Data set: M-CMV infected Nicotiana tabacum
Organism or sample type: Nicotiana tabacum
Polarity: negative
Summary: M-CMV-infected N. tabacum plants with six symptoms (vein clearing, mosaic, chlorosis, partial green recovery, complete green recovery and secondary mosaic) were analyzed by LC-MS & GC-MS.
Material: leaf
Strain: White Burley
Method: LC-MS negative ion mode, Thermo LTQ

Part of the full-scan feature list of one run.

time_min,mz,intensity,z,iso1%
0.31,111.1,6.9e2,-,-
0.39,144.2,7.4e2,-,-
0.53,144.2,6.2e2,-,-
0.55,405.0,1.8e3,-,-
0.55,382.7,1.1e3,-,-
0.55,86.5,8.0e2,-,-
0.55,280.2,5.5e2,-,-
0.55,618.9,5.1e2,-,-
0.56,391.1,1.6e3,1,12
0.56,638.2,1.2e3,1,31
0.56,407.1,1.1e3,-,-
0.57,390.2,9.7e2,-,-
0.58,202.9,3.6e3,-,-
0.59,717.4,4.7e2,-,-
0.60,292.8,3.9e3,-,-
0.60,122.2,1.1e3,-,-
0.61,427.1,3.4e3,-,-
0.62,360.1,4.3e3,-,-
0.62,405.0,4.2e3,-,-
0.62,325.0,4.1e3,-,-
0.62,331.0,4.1e3,-,-
0.62,271.0,3.9e3,-,-
0.62,304.1,3.9e3,-,-
0.62,288.1,3.6e3,-,-
0.62,412.9,3.5e3,-,-
0.62,252.9,3.5e3,-,-
0.62,290.1,3.3e3,-,-
0.62,478.9,2.2e3,-,-
0.62,476.0,1.9e3,-,-
0.63,376.0,4.4e3,-,-
0.63,497.0,4.4e3,-,-
0.63,513.0,4.4e3,-,-
0.63,526.8,4.3e3,-,-
0.63,580.1,4.3e3,-,-
0.63,420.9,4.3e3,-,-
0.63,369.1,4.3e3,-,-
0.63,322.0,4.2e3,-,-
0.63,499.9,4.2e3,-,-
0.63,522.9,4.2e3,-,-
0.63,258.1,4.1e3,-,-
0.63,522.0,4.1e3,-,-
0.63,383.9,4.1e3,-,-
0.63,241.0,4.1e3,-,-
0.63,534.9,4.0e3,-,-
0.63,418.9,4.0e3,-,-
0.63,256.9,4.0e3,-,-
0.63,423.0,4.0e3,-,-
0.63,520.9,4.0e3,-,-
0.63,493.8,4.0e3,-,-
0.63,388.9,4.0e3,-,-
0.63,430.8,3.9e3,-,-
0.63,523.7,3.8e3,-,-
0.63,524.7,3.7e3,-,-
0.63,329.0,3.7e3,-,-
0.63,546.9,3.7e3,-,-
0.63,357.0,3.7e3,-,-
0.63,385.9,3.6e3,-,-
0.63,252.0,3.6e3,-,-
0.63,281.2,3.6e3,-,-
0.63,507.9,3.6e3,-,-
0.63,272.9,3.6e3,-,-
0.63,551.9,3.5e3,1,52
0.63,323.1,3.5e3,-,-
0.63,536.1,3.5e3,-,-
0.63,295.0,3.5e3,-,-
0.63,484.9,3.4e3,-,-
0.63,512.0,3.3e3,-,-
0.63,572.8,3.3e3,-,-
0.63,215.0,3.3e3,-,-
0.63,590.9,3.3e3,-,-
0.63,571.8,3.2e3,-,-
0.63,583.8,3.2e3,-,-
0.63,442.9,3.2e3,-,-
0.63,432.9,3.2e3,-,-
0.63,358.0,3.1e3,-,-
0.63,345.1,3.1e3,-,-
0.63,480.0,3.0e3,-,-
0.63,462.0,3.0e3,-,-
0.63,587.9,3.0e3,-,-
0.63,608.9,3.0e3,-,-
0.63,169.0,3.0e3,-,-
0.63,507.0,2.9e3,-,-
0.63,527.9,2.9e3,-,-
0.63,559.6,2.9e3,-,-
0.63,558.0,2.9e3,-,-
0.63,406.0,2.9e3,-,-
0.63,589.8,2.9e3,-,-
0.63,653.8,2.8e3,-,-
0.63,596.0,2.8e3,-,-
0.63,606.8,2.8e3,-,-
0.63,516.9,2.8e3,-,-
0.63,445.0,2.8e3,-,-
0.63,413.9,2.8e3,-,-
0.63,421.9,2.7e3,-,-
0.63,473.9,2.7e3,-,-
0.63,294.0,2.7e3,-,-
0.63,468.9,2.7e3,-,-
0.63,473.1,2.6e3,-,-
0.63,416.8,2.6e3,-,-
0.63,727.8,2.6e3,-,-
0.63,649.7,2.6e3,-,-
0.63,547.9,2.5e3,-,-
0.63,498.9,2.5e3,-,-
0.63,739.9,2.5e3,-,-
0.63,621.8,2.5e3,-,-
0.63,587.0,2.4e3,-,-
0.63,776.8,2.4e3,-,-
0.63,675.1,2.3e3,-,-
0.63,542.9,2.2e3,-,-
0.63,750.7,2.1e3,-,-
0.63,610.7,2.0e3,-,-
0.63,916.4,1.9e3,-,-
0.63,717.9,1.9e3,-,-
0.63,558.8,1.8e3,-,-
0.63,283.9,4.3e3,-,-
0.63,235.0,4.2e3,-,-
0.63,310.9,4.1e3,-,-
0.63,282.0,4.1e3,-,-
0.63,467.9,3.9e3,-,-
0.63,292.0,3.7e3,-,-
0.63,309.9,3.5e3,-,-
0.63,440.9,3.5e3,-,-
0.63,194.0,3.5e3,-,-
0.63,528.9,3.4e3,-,-
0.63,541.8,3.1e3,-,-
0.63,395.9,3.0e3,-,-
0.63,335.8,2.9e3,-,-
0.63,334.8,2.9e3,-,-
0.63,578.0,2.9e3,-,-
0.63,483.0,2.8e3,-,-
0.63,676.7,2.7e3,-,-
0.63,398.0,2.6e3,-,-
0.63,599.8,2.5e3,-,-
0.63,623.9,2.4e3,-,-
0.63,670.6,2.4e3,-,-
0.63,578.9,2.2e3,-,-
0.63,742.8,2.2e3,-,-
0.63,764.8,1.8e3,-,-
0.63,585.9,1.8e3,-,-
0.63,922.4,1.7e3,-,-
0.64,339.9,3.8e3,-,-
0.64,614.7,3.1e3,-,-
0.64,732.8,3.1e3,1,60
0.64,730.8,2.7e3,-,-
0.64,697.8,2.6e3,-,-
0.64,612.9,2.5e3,-,-
0.64,715.7,2.5e3,-,-
0.64,815.6,2.3e3,1,80
0.64,728.9,2.2e3,-,-
0.64,684.9,2.2e3,-,-
0.64,746.6,2.1e3,-,-
0.64,629.9,2.0e3,-,-
0.64,676.0,1.9e3,-,-
0.64,738.6,1.9e3,-,-
0.64,691.8,1.9e3,-,-
0.65,538.7,4.4e3,-,-
0.65,740.8,4.4e3,-,-
0.65,503.8,4.3e3,-,-
0.65,703.5,3.9e3,-,-
0.65,639.7,3.7e3,-,-
0.65,539.7,3.6e3,-,-
0.65,642.8,3.3e3,-,-
0.65,743.6,3.0e3,-,-
0.65,844.6,3.0e3,-,-
0.65,640.8,2.9e3,-,-
0.65,641.9,2.9e3,-,-
0.65,687.8,2.9e3,1,52
0.65,605.8,2.8e3,-,-
0.65,550.0,2.8e3,-,-
0.65,176.0,2.4e3,-,-
0.65,570.7,2.3e3,-,-
0.65,798.8,2.3e3,-,-
0.65,652.7,2.2e3,-,-
0.65,842.6,2.2e3,-,-
0.65,800.6,1.8e3,-,-
0.65,753.7,1.7e3,-,-
0.65,861.9,1.6e3,-,-
0.66,218.0,4.4e3,-,-
0.66,769.6,4.3e3,-,-
0.66,706.7,4.1e3,-,-
0.66,300.0,4.1e3,-,-
0.66,401.8,4.0e3,-,-
0.66,299.0,4.0e3,-,-
0.66,741.8,3.8e3,-,-
0.66,382.8,3.6e3,-,-
0.66,500.7,3.5e3,-,-
0.66,320.0,3.1e3,-,-
0.66,972.5,3.1e3,-,-
0.66,483.9,3.1e3,-,-
0.66,702.2,3.0e3,-,-
0.66,772.7,3.0e3,-,-
0.66,671.8,2.8e3,-,-
0.66,751.7,2.8e3,-,-
0.66,584.9,2.7e3,-,-
0.66,419.9,2.5e3,-,-
0.66,612.1,2.5e3,-,-
0.66,469.8,2.3e3,-,-
0.66,787.1,2.3e3,-,-
0.66,722.8,2.3e3,-,-
0.66,550.9,2.2e3,-,-
0.66,828.7,2.2e3,-,-
0.66,651.8,2.2e3,-,-
0.66,810.7,2.1e3,-,-
0.66,851.8,2.1e3,1,62
0.66,754.6,2.0e3,-,-
0.66,837.7,2.0e3,-,-
0.66,765.9,2.0e3,-,-
0.66,865.0,2.0e3,-,-
0.66,627.8,2.0e3,-,-
0.66,152.1,1.8e3,-,-
0.66,830.9,1.7e3,-,-
0.66,867.9,1.7e3,-,-
0.66,644.9,1.6e3,-,-
0.66,218.9,4.2e3,-,-
0.66,448.0,3.7e3,-,-
0.66,462.8,3.0e3,-,-
0.66,487.9,2.9e3,-,-
0.66,887.6,2.9e3,-,-
0.66,773.7,2.8e3,-,-
0.66,812.5,2.7e3,-,-
0.66,778.6,2.7e3,-,-
0.66,761.0,2.5e3,-,-
0.66,485.8,2.1e3,-,-
0.66,935.4,1.9e3,-,-
0.66,681.7,1.8e3,-,-
0.66,930.7,1.8e3,1,93
0.66,994.2,1.6e3,-,-
0.66,901.1,1.6e3,1,80
0.67,388.0,4.1e3,-,-
0.67,791.5,2.7e3,-,-
0.67,747.7,2.2e3,-,-
0.67,548.6,2.2e3,-,-
0.67,757.9,2.1e3,1,70
0.67,470.9,1.9e3,-,-
0.67,482.1,1.8e3,-,-
0.67,444.0,1.8e3,-,-
0.67,663.4,1.7e3,-,-
0.67,903.7,1.6e3,-,-
0.68,342.0,4.4e3,-,-
0.68,148.2,4.1e3,-,-
0.68,620.0,4.1e3,1,39
0.68,330.9,3.9e3,-,-
0.68,189.1,3.6e3,-,-
0.68,308.0,3.5e3,-,-
0.68,425.0,3.5e3,-,-
0.68,106.2,3.4e3,-,-
0.68,244.2,3.3e3,-,-
0.68,323.9,3.2e3,-,-
0.68,557.0,3.2e3,-,-
0.68,116.3,3.2e3,-,-
0.68,775.7,3.2e3,-,-
0.68,85.1,3.1e3,-,-
0.68,457.0,2.8e3,-,-
0.68,315.0,2.8e3,-,-
0.68,555.1,2.7e3,-,-
0.68,227.1,2.7e3,-,-
0.68,426.0,2.6e3,-,-
0.68,169.2,2.6e3,-,-
0.68,471.9,2.4e3,-,-
0.68,755.7,2.4e3,-,-
0.68,495.0,2.2e3,-,-
0.68,427.9,2.2e3,-,-
0.68,809.6,2.1e3,-,-
0.68,289.0,2.0e3,-,-
0.68,546.1,2.0e3,-,-
0.68,778.0,2.0e3,-,-
0.68,155.1,2.0e3,-,-
0.68,692.7,1.9e3,-,-
0.68,830.2,1.7e3,-,-
0.68,611.5,1.6e3,-,-
0.68,408.0,1.6e3,-,-
0.68,553.2,1.6e3,-,-
0.68,406.9,1.4e3,-,-
0.68,726.1,1.4e3,-,-
0.69,379.0,4.5e3,-,-
0.69,397.0,4.4e3,-,-
0.69,144.1,4.3e3,-,-
0.69,403.1,4.1e3,-,-
0.69,122.1,3.9e3,-,-
0.69,435.1,3.6e3,-,-
0.69,272.1,3.5e3,-,-
0.69,174.2,3.3e3,-,-
0.69,385.9,3.1e3,-,-
0.69,619.0,3.0e3,-,-
0.69,658.2,2.7e3,-,-
0.69,170.2,2.2e3,-,-
0.69,882.8,2.0e3,-,-
0.69,456.0,2.0e3,-,-
0.69,358.3,2.0e3,-,-
0.69,510.0,1.9e3,-,-
0.69,831.2,1.7e3,-,-
0.69,480.2,1.7e3,-,-
0.69,783.4,1.6e3,-,-
0.69,390.1,1.4e3,-,-
0.69,371.0,3.5e3,-,-
0.69,348.1,3.5e3,-,-
0.69,359.1,2.7e3,-,-
0.69,205.0,2.5e3,-,-
0.69,498.1,2.2e3,-,-
0.69,532.9,2.2e3,-,-
0.69,514.1,1.8e3,-,-
0.69,525.6,1.7e3,-,-
0.69,529.9,1.2e3,-,-
0.69,475.0,1.2e3,-,-
0.69,613.9,1.2e3,-,-
0.70,304.0,3.0e3,-,-
0.70,427.1,2.6e3,-,-
0.70,499.9,2.5e3,-,-
0.70,589.0,2.5e3,-,-
0.70,229.0,2.4e3,-,-
0.70,481.1,2.0e3,-,-
0.70,564.9,1.9e3,-,-
0.70,492.0,1.5e3,-,-
0.70,476.1,1.5e3,-,-
0.70,312.0,1.4e3,-,-
0.70,707.0,9.3e2,-,-
0.71,208.0,4.4e3,-,-
0.71,321.0,3.3e3,-,-
0.71,318.8,3.1e3,-,-
0.71,592.2,9.0e2,-,-
0.71,697.9,8.7e2,-,-
0.72,278.2,4.3e3,-,-
0.72,316.8,2.6e3,-,-
0.72,383.0,2.1e3,-,-
0.72,429.9,1.4e3,-,-
0.72,571.0,1.2e3,-,-
0.72,592.9,1.1e3,-,-
0.72,561.9,9.8e2,-,-
0.72,679.2,9.1e2,-,-
0.72,175.0,3.7e3,-,-
0.72,398.7,3.4e3,-,-
0.72,154.1,3.2e3,-,-
0.72,153.1,2.1e3,-,-
0.72,421.9,2.0e3,-,-
0.72,176.1,1.2e3,-,-
0.72,605.3,9.4e2,-,-
0.73,356.8,3.9e3,-,-
0.73,436.9,3.1e3,-,-
0.73,358.9,2.2e3,-,-
0.73,438.1,2.1e3,-,-
0.73,392.0,1.8e3,-,-
0.73,420.8,1.7e3,-,-
0.73,638.6,1.3e3,-,-
0.73,561.0,1.2e3,-,-
0.73,538.3,1.2e3,-,-
0.73,196.1,1.2e3,-,-
0.73,381.9,9.9e2,-,-
0.73,505.7,8.9e2,-,-
0.73,411.8,8.3e2,-,-
0.74,352.1,1.6e3,-,-
0.74,313.0,1.5e3,-,-
0.74,515.7,1.4e3,-,-
0.74,172.2,1.4e3,-,-
0.74,484.2,1.2e3,-,-
0.74,574.8,1.2e3,-,-
0.74,519.9,1.1e3,-,-
0.74,306.9,9.5e2,-,-
0.74,623.1,6.1e2,-,-
0.75,296.9,2.4e3,-,-
0.75,492.9,2.3e3,-,-
0.75,478.1,2.2e3,-,-
0.75,296.3,2.0e3,-,-
0.75,536.9,2.0e3,1,49
0.75,418.4,2.0e3,-,-
0.75,554.8,1.8e3,-,-
0.75,535.1,1.5e3,-,-
0.75,451.1,1.4e3,-,-
0.75,533.3,1.3e3,-,-
0.75,668.9,1.1e3,-,-
0.75,238.0,1.0e3,-,-
0.75,576.2,8.6e2,-,-
0.75,690.9,7.9e2,-,-
0.75,545.0,7.8e2,-,-
0.75,640.3,6.9e2,-,-
0.75,652.9,6.8e2,-,-
0.75,693.0,6.5e2,-,-
0.75,622.0,5.6e2,-,-
0.75,719.5,5.2e2,-,-
0.76,360.7,4.5e3,-,-
0.76,256.9,3.6e3,-,-
0.76,316.1,3.4e3,-,-
0.76,508.9,2.6e3,-,-
0.76,498.9,2.6e3,-,-
0.76,334.3,2.3e3,-,-
0.76,492.4,2.2e3,-,-
0.76,591.0,2.0e3,-,-
0.76,538.9,1.5e3,-,-
0.76,535.8,1.3e3,-,-
0.76,534.7,9.6e2,-,-
0.76,495.9,9.4e2,-,-
0.76,517.2,8.3e2,-,-
0.76,652.0,7.3e2,-,-
0.77,159.1,3.8e3,-,-
0.77,291.1,3.7e3,-,-
0.77,177.0,3.1e3,-,-
0.77,391.1,2.6e3,-,-
0.77,298.2,2.6e3,-,-
0.77,353.1,2.5e3,-,-
0.77,139.1,1.5e3,-,-
0.77,202.1,1.5e3,-,-
